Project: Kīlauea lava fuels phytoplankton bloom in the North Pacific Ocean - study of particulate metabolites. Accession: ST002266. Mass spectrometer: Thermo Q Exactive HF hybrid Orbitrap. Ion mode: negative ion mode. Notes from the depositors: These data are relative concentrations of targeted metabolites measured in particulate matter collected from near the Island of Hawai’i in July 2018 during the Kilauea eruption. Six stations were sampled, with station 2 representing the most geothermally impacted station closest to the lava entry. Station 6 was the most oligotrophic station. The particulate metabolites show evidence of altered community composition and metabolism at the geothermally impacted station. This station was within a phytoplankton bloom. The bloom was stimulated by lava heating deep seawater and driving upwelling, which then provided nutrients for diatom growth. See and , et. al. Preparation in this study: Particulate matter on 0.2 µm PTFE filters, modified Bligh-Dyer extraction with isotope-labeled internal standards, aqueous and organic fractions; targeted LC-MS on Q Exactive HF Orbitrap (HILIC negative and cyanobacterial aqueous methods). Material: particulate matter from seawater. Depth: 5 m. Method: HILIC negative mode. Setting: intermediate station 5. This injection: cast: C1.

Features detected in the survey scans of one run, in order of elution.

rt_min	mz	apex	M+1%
12.64	131.0341	1.3e5	-
12.65	117.0397	2.4e5	-
12.65	88.0393	1.4e5	-
12.67	109.0397	2.6e5	-
12.67	140.9647	7.7e4	-
12.68	172.0096	1.7e5	-
12.68	60.9666	1.3e5	-
12.68	237.0617	1.2e5	-
12.68	129.0547	7.1e4	-
12.68	154.9461	6.9e4	-
12.73	228.0700	8.7e4	-
12.73	61.0096	7.2e4	-
12.73	310.8983	7.2e4	-
12.73	161.0449	5.5e4	-
12.74	129.0912	8.8e4	-
12.74	171.1384	6.9e4	-
12.79	60.9566	1.4e5	-
12.79	103.9979	6.2e4	-
12.81	60.9740	7.0e4	-
12.82	214.0805	1.8e5	-
12.82	218.9697	1.0e5	-
12.82	130.9827	9.5e4	-
12.82	136.8908	9.4e4	-
12.82	103.0390	6.4e4	-
12.84	61.0270	1.5e5	-
12.84	312.3978	7.1e4	-
12.84	85.0284	6.1e4	-
12.85	107.0352	3.1e5	-
12.85	109.0397	2.0e5	-
12.85	230.9549	6.9e4	-
12.87	108.9364	3.6e5	-
12.87	170.9131	9.8e4	-
12.87	78.9579	9.1e4	-
12.87	110.9842	8.7e4	-
12.87	178.9448	7.7e4	-
12.90	60.8696	3.1e5	-
12.90	60.9750	9.7e4	-
12.90	193.9729	9.0e4	-
12.90	316.0455	6.5e4	-
12.93	60.9666	1.1e5	-
12.93	153.9477	6.0e4	-
12.94	175.0307	7.6e4	-
12.94	112.9846	6.6e4	-
12.94	209.9417	6.0e4	-
12.96	60.9794	7.5e4	-
12.96	312.8971	7.0e4	-
12.97	311.3985	9.9e4	-
13.02	61.0269	1.6e5	-
13.02	270.0661	1.0e5	-
13.02	227.7456	1.0e5	-
13.02	98.0236	6.9e4	-
13.05	154.9459	5.5e4	-
13.05	153.9478	4.7e4	-
13.07	61.0022	2.2e5	-
13.07	73.0283	2.1e5	-
13.07	120.0372	1.3e5	-
13.07	312.3980	7.4e4	-
13.08	102.0265	1.2e5	-
13.08	227.7484	1.2e5	-
13.08	161.0237	7.3e4	-
13.10	256.2363	9.6e4	-
13.10	223.7980	6.9e4	-
13.10	89.0232	6.5e4	-
13.11	421.0761	1.7e5	-
13.11	606.0760	9.2e4	-
13.13	114.9352	2.9e5	-
13.13	60.9740	7.5e4	-
13.13	60.8719	6.8e4	-
13.16	130.9827	8.1e4	-
13.16	171.1384	7.7e4	-
13.16	306.8973	5.0e4	-
13.17	199.1699	6.7e4	-
13.19	61.1146	3.6e5	-
13.19	264.9435	6.0e4	-
13.20	155.9997	2.7e5	-
13.20	323.0290	1.1e5	-
13.20	136.8908	7.4e4	-
13.20	117.0911	3.9e4	-
13.22	214.0806	2.0e5	-
13.22	157.9972	9.1e4	-
13.22	218.9697	7.9e4	-
13.23	147.0290	1.8e5	-
13.23	136.9786	6.3e4	-
13.25	101.0233	2.3e5	-
13.26	145.0134	3.6e5	-
13.26	60.9738	1.1e5	-
13.26	168.9159	6.4e4	-
13.26	180.8125	5.8e4	-
13.28	219.0359	1.9e5	-
13.28	215.0326	7.6e4	-
13.30	87.0076	7.3e4	-
13.30	212.8347	6.2e4	-
13.30	224.9185	6.0e4	-
13.31	161.0448	1.1e5	-
13.31	103.9979	6.4e4	-
13.34	60.9739	8.2e4	-
13.34	170.9963	7.6e4	-
13.34	207.9531	6.2e4	-
13.34	76.9968	6.2e4	-
13.34	312.3974	4.7e4	-
13.37	109.0397	1.1e5	-
13.39	60.8695	3.2e5	-
13.39	311.3987	1.0e5	-
13.39	103.0390	6.8e4	-
13.39	212.8719	5.0e4	-
13.40	162.9761	9.5e4	-
13.40	283.6296	6.3e4	-
13.42	94.9631	9.4e4	-
13.42	84.0079	6.9e4	-
13.42	214.8325	5.6e4	-
13.45	61.0169	1.1e5	-
13.45	112.9846	8.2e4	-
13.45	95.9566	7.0e4	-
13.45	136.9786	5.9e4	-
13.46	114.9352	3.4e5	-
13.46	60.9743	7.1e4	-
13.48	208.9496	1.3e5	-
13.48	117.9276	5.0e4	-
13.49	192.9719	2.7e5	-
13.49	134.9858	4.1e4	-
13.51	348.8813	8.1e4	-
13.51	284.2679	4.8e4	-
13.52	227.7495	1.0e5	-
13.54	60.9794	1.0e5	-
13.54	168.9245	8.6e4	-
13.56	207.9533	7.0e4	-
13.56	223.7982	6.8e4	-
13.57	61.1145	3.1e5	-
13.57	60.8705	2.6e5	-
13.57	61.0086	1.0e5	-
13.59	60.9667	1.1e5	-
13.59	199.1699	5.7e4	-
13.60	230.9548	1.0e5	-
13.60	132.0558	9.8e4	-
13.62	61.0368	7.4e4	-
13.62	85.0283	7.0e4	-
13.62	264.9435	6.6e4	-
13.63	212.8717	5.2e4	-
13.65	107.0352	3.2e5	-
13.65	61.1146	3.2e5	-
13.65	109.0397	1.4e5	-
13.65	92.0243	6.6e4	-
13.66	83.0239	2.4e5	-
13.66	136.0507	8.4e4	-
13.68	114.9352	3.3e5	-
13.68	191.9753	2.3e5	-
13.68	200.9862	6.5e4	-
13.69	130.9827	1.1e5	-
13.69	212.8345	7.1e4	-
13.71	103.9884	1.2e5	-
13.71	218.9697	1.1e5	-
13.71	98.0236	1.0e5	-
13.71	103.0390	7.5e4	-
13.71	87.0076	7.4e4	-
13.71	176.8167	7.3e4	-
13.71	312.8972	5.9e4	-
13.72	60.9742	1.1e5	-
13.72	194.9054	9.3e4	-
13.74	60.9475	1.9e5	-
13.74	350.8676	1.4e5	-
13.74	118.9653	1.3e5	-
13.74	283.6297	6.9e4	-
13.75	214.0814	2.3e5	-
13.75	61.0358	1.6e5	-
13.75	227.7500	9.9e4	-
13.79	94.9631	1.1e5	-
13.79	115.0026	1.0e5	-
13.80	103.0026	2.5e5	-
13.80	94.0287	8.1e4	-
13.80	129.0548	5.9e4	-
13.85	264.9433	6.6e4	-
13.85	84.0079	6.4e4	-
13.86	115.0390	1.2e5	-
13.86	172.9763	5.4e4	-
13.88	138.0188	1.3e5	-
13.88	212.8346	8.4e4	-
13.89	61.9981	1.2e5	-
13.89	89.0232	9.8e4	-
13.89	133.0174	7.8e4	-
13.89	256.2363	6.8e4	-
13.91	295.0675	8.5e4	-
13.91	117.0183	8.5e4	-
13.91	311.8971	8.4e4	-
13.91	230.9549	6.6e4	-
13.92	283.2647	2.9e5	-
13.92	134.8937	7.1e4	-
13.92	112.9845	5.7e4	-
13.92	95.9566	4.9e4	-
13.94	214.8325	9.9e4	-
13.94	168.9245	7.7e4	-
13.97	160.9786	2.6e5	-
13.97	115.0754	2.4e5	-
13.97	312.3977	9.3e4	-
13.98	60.9567	1.6e5	-
14.01	198.9677	1.1e5	-
14.03	61.0092	1.1e5	-
14.04	227.7476	1.2e5	-
14.04	357.1309	7.6e4	-
14.04	136.9786	6.6e4	-
14.04	61.0367	5.9e4	-
